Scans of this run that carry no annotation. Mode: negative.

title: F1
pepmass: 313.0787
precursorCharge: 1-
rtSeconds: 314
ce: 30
mass_to_charge: [74.9897,91.0210,93.0001,135.8639,162.1283,162.1356,210.8512,210.8620,210.8737,297.0477]
i: [0.044,1.000,0.040,0.019,0.023,0.021,0.065,0.162,0.067,0.031]

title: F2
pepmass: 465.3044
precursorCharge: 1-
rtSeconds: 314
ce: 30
mass_to_charge: [53.9177,65.0122,87.0173,94.9702,96.9591,107.0413,110.9967,129.0877,213.9714,213.9827,261.8285,465.3042]
i: [0.092,0.080,0.099,0.104,0.154,0.083,0.106,0.089,0.095,0.527,0.098,1.000]

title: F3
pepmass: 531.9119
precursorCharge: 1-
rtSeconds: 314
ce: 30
mass_to_charge: [61.9873,146.1445,183.1787,250.7203,292.0472]
i: [1.000,0.306,0.372,0.366,0.375]

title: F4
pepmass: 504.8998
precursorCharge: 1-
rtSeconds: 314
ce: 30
mass_to_charge: [52.9829,148.0017,160.0827,177.1682,302.0714,371.9005,381.8128,498.3616]
i: [0.921,0.880,0.812,0.943,0.896,0.952,1.000,0.952]

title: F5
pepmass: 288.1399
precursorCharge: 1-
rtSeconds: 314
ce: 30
mass_to_charge: [51.0140,210.2412,210.2540,245.0851]
i: [0.083,1.000,0.422,0.273]

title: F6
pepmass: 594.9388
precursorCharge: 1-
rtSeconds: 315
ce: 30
mass_to_charge: [66.9977,70.9877,86.0531,98.0302,180.8553,185.8189,269.2791,288.8208,321.2649,552.3151,573.3203]
i: [0.788,0.729,0.833,0.926,0.788,0.838,0.979,0.861,1.000,0.875,0.908]

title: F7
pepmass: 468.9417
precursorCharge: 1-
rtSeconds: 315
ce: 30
mass_to_charge: [50.0304,53.0743,65.9273,137.1165,191.7957,246.3076,268.7578]
i: [0.781,0.836,0.840,0.770,1.000,0.793,0.813]

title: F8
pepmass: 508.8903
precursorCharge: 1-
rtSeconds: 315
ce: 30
mass_to_charge: [71.3067,93.4318,95.4917,122.2027,126.1182,127.3119,127.6713,129.5158,210.5012,210.5130,237.4092,283.9044,302.6009]
i: [0.063,0.074,0.082,0.064,0.065,0.066,0.080,0.076,0.146,1.000,0.082,0.063,0.287]

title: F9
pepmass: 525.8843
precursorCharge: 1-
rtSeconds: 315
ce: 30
mass_to_charge: [52.1468,61.9873,74.5386,80.4363,88.2054,90.5991,149.6325,214.4928,214.5048,235.1758,302.5987,507.5881]
i: [0.272,0.777,0.314,0.295,0.278,0.303,0.283,0.530,1.000,0.328,0.365,0.309]

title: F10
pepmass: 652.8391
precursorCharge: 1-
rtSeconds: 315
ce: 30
mass_to_charge: [61.0472,91.0823,100.9325,115.0789,115.9196,125.0349,158.9744,193.0167,307.2978,393.7014,395.4437,397.0801,404.8388,405.8647,505.0522,629.3749,632.7914]
i: [0.247,0.239,0.828,0.236,1.000,0.233,0.930,0.233,0.277,0.284,0.306,0.247,0.259,0.251,0.285,0.282,0.247]

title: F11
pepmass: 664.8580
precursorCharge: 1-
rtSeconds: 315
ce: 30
mass_to_charge: [52.0015,61.9360,100.9326,103.0556,111.8902,115.9197,158.9750,223.2840,238.0511,282.7271,617.9763]
i: [0.233,0.230,0.653,0.253,0.233,1.000,0.573,0.236,0.260,0.277,0.285]

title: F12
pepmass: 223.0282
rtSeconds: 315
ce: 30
mass_to_charge: [75.0250,113.0050,119.8950,125.9581,169.1527,223.0281]
i: [0.037,0.038,0.034,0.036,0.041,1.000]

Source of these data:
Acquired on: Thermo Q Exactive HF-X Orbitrap
Preparation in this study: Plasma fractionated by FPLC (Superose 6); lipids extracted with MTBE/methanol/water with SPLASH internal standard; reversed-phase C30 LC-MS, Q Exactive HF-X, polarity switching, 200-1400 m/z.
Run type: pooled QC
Method: reversed phase C30, polarity switching
Sample: chromatography: Reversed phase; Thermo Accucore C30 (150 x 2.1 mm, 2.6 µm); sec fraction: QC Pool; sample source: Plasma VLDL Fraction
Dataset: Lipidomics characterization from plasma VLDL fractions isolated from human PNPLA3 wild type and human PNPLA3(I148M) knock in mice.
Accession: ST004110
